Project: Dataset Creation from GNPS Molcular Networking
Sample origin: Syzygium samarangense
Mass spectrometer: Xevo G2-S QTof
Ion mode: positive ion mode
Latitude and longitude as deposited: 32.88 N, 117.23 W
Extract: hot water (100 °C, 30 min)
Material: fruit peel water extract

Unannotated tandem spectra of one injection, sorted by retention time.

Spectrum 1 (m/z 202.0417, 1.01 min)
> 185.101 6
> 184.095 100
> 158.079 29
> 157.078 5
> 156.102 39
> 139.094 3
> 138.092 35
> 114.053 16
> 110.095 5
> 103.038 3
> 70.065 4

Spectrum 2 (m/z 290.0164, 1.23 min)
> 274.091 11
> 251.992 14
> 208.049 29
> 206.030 12
> 205.006 9
> 201.038 56
> 200.042 100
> 199.036 21
> 196.034 14
> 193.040 12
> 192.027 10
> 191.035 67
> 188.030 13
> 187.021 10
> 182.035 12
> 175.126 18
> 174.034 13
> 163.026 9
> 161.093 22
> 155.025 15
> 152.024 9
> 118.009 20

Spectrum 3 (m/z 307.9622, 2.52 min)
> 230.983 4
> 213.007 2
> 212.008 68
> 202.998 3
> 191.002 4
> 189.002 68
> 186.993 3
> 181.997 21
> 180.999 3
> 179.998 100
> 175.023 2
> 170.992 2
> 167.010 13
> 158.991 2
> 158.007 2
> 156.996 6
> 144.006 8
> 139.000 3
> 134.999 4
> 129.016 6
> 124.995 2

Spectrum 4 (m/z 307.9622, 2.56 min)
> 230.977 4
> 212.008 66
> 203.004 2
> 190.999 4
> 189.005 69
> 186.990 2
> 181.997 22
> 180.999 2
> 179.998 100
> 175.026 2
> 167.008 13
> 166.007 2
> 158.996 3
> 158.002 2
> 156.996 5
> 144.006 8
> 139.003 3
> 135.001 4
> 129.021 5
> 124.995 3

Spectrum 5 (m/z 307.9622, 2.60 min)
> 230.977 4
> 213.010 3
> 212.008 62
> 203.004 3
> 191.004 4
> 190.005 2
> 189.005 64
> 186.993 2
> 181.997 22
> 180.999 2
> 179.998 100
> 167.010 12
> 166.002 2
> 158.996 2
> 156.996 6
> 144.006 9
> 139.003 3
> 134.999 3
> 129.016 5
> 124.995 2

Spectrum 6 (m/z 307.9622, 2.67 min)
> 230.977 4
> 212.008 63
> 203.004 3
> 191.002 4
> 189.002 62
> 186.996 2
> 181.997 21
> 181.004 3
> 179.998 100
> 175.023 2
> 167.008 13
> 166.004 2
> 158.996 2
> 158.005 2
> 156.996 6
> 147.994 2
> 144.009 8
> 139.000 3
> 135.003 4
> 129.018 4
> 124.995 3

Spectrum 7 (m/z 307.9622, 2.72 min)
> 230.983 5
> 214.006 2
> 212.008 59
> 203.001 3
> 191.004 5
> 189.002 67
> 186.993 3
> 181.997 26
> 181.001 2
> 179.998 100
> 175.023 2
> 167.008 12
> 158.994 2
> 156.996 7
> 147.992 3
> 147.030 2
> 144.004 8
> 139.039 4
> 136.998 2
> 135.001 4
> 129.021 5
> 124.997 2

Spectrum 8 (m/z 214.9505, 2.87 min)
> 198.984 33
> 197.009 20
> 190.999 22
> 176.026 21
> 174.018 22
> 172.999 100
> 172.064 31
> 171.021 22
> 170.078 24
> 169.007 22
> 161.000 37
> 156.955 26
> 155.949 41
> 154.995 34
> 153.004 25
> 141.961 27
> 141.012 19
> 135.980 20
> 129.971 20
> 128.991 24
> 100.969 31
> 97.002 21

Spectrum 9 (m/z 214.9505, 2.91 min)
> 198.987 22
> 197.006 29
> 174.985 21
> 174.007 29
> 172.994 88
> 169.004 42
> 157.974 29
> 156.970 27
> 154.997 47
> 149.975 40
> 148.971 27
> 138.945 26
> 137.960 26
> 136.931 100
> 130.983 22
> 129.996 19
> 126.972 28
> 106.962 17
> 105.970 19
> 96.970 33
> 86.959 19
> 69.038 22

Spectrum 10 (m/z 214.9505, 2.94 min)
> 201.053 5
> 197.000 4
> 187.150 4
> 179.976 4
> 177.967 4
> 173.991 5
> 172.988 14
> 172.117 4
> 171.994 3
> 171.024 3
> 169.020 6
> 154.995 6
> 151.988 4
> 136.931 100
> 131.949 4
> 118.917 5
> 118.013 4
> 116.004 8
> 96.960 4
> 94.989 4
> 85.943 3
> 84.961 7

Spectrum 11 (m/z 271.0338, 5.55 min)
> 168.038 4
> 167.034 100
> 131.048 2

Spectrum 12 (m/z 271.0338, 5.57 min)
> 168.038 4
> 167.034 100
> 131.048 2

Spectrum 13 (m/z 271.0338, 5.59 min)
> 168.040 3
> 167.034 100
> 131.048 3

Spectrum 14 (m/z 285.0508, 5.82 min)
> 182.052 7
> 181.048 100
> 131.048 2

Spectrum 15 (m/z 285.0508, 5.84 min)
> 182.052 7
> 181.048 100
> 131.048 2

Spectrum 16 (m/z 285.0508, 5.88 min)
> 182.052 4
> 181.048 100
> 131.048 2

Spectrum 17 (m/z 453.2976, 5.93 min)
> 436.321 3
> 435.326 14
> 409.343 7
> 408.334 18
> 407.330 100
> 389.314 5
> 261.181 3
> 247.169 8
> 235.169 15
> 233.193 4
> 220.179 3
> 219.176 22
> 215.183 3
> 213.168 4
> 206.165 7
> 205.158 87
> 203.179 5
> 201.163 9
> 191.183 4
> 189.159 5
> 187.144 11
> 177.163 5

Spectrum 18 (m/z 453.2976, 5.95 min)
> 436.329 4
> 435.321 15
> 409.343 12
> 408.334 18
> 407.330 100
> 389.322 6
> 261.185 4
> 247.176 7
> 235.166 14
> 233.190 4
> 220.176 3
> 219.173 24
> 215.186 3
> 213.168 4
> 206.162 5
> 205.158 59
> 203.179 4
> 201.160 11
> 191.180 4
> 189.165 6
> 187.150 11
> 177.163 5

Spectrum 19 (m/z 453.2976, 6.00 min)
> 436.329 7
> 435.330 17
> 410.346 4
> 409.343 13
> 408.338 18
> 407.330 100
> 389.322 5
> 261.185 5
> 247.176 7
> 235.169 18
> 233.196 3
> 219.176 31
> 217.157 4
> 213.165 9
> 205.158 31
> 203.179 7
> 201.166 14
> 191.140 4
> 189.165 7
> 187.150 9
> 177.163 8
> 175.151 4

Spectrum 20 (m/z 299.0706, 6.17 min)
> 284.102 5
> 196.068 9
> 195.064 100

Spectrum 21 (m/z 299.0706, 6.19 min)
> 284.102 5
> 196.068 9
> 195.064 100

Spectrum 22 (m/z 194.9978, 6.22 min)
> 181.043 4
> 180.039 77
> 179.036 5
> 167.068 5
> 165.054 4
> 153.047 3
> 152.046 100
> 124.054 3
> 71.955 4

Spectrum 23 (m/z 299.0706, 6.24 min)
> 284.102 4
> 196.068 8
> 195.064 100

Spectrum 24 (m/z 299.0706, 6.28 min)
> 284.106 2
> 196.068 5
> 195.064 100

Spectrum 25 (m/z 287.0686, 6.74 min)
> 269.117 3
> 155.071 7
> 133.063 16
> 106.071 4
> 105.068 100
> 91.053 5

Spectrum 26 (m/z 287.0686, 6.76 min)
> 269.117 4
> 155.068 8
> 133.063 19
> 106.071 4
> 105.068 100
> 91.053 7

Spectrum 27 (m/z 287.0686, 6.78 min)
> 269.117 4
> 155.068 8
> 133.063 18
> 106.071 5
> 105.068 100
> 91.053 7

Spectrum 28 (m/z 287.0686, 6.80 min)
> 269.117 4
> 155.068 7
> 133.063 17
> 106.071 4
> 105.068 100
> 91.053 6

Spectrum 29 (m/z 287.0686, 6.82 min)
> 269.117 3
> 155.068 6
> 133.066 17
> 106.071 4
> 105.068 100
> 91.053 6

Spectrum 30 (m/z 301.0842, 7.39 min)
> 284.137 10
> 283.131 100
> 251.106 4
> 223.113 2
> 169.087 5
> 167.071 19
> 133.066 8
> 129.072 2
> 105.068 48
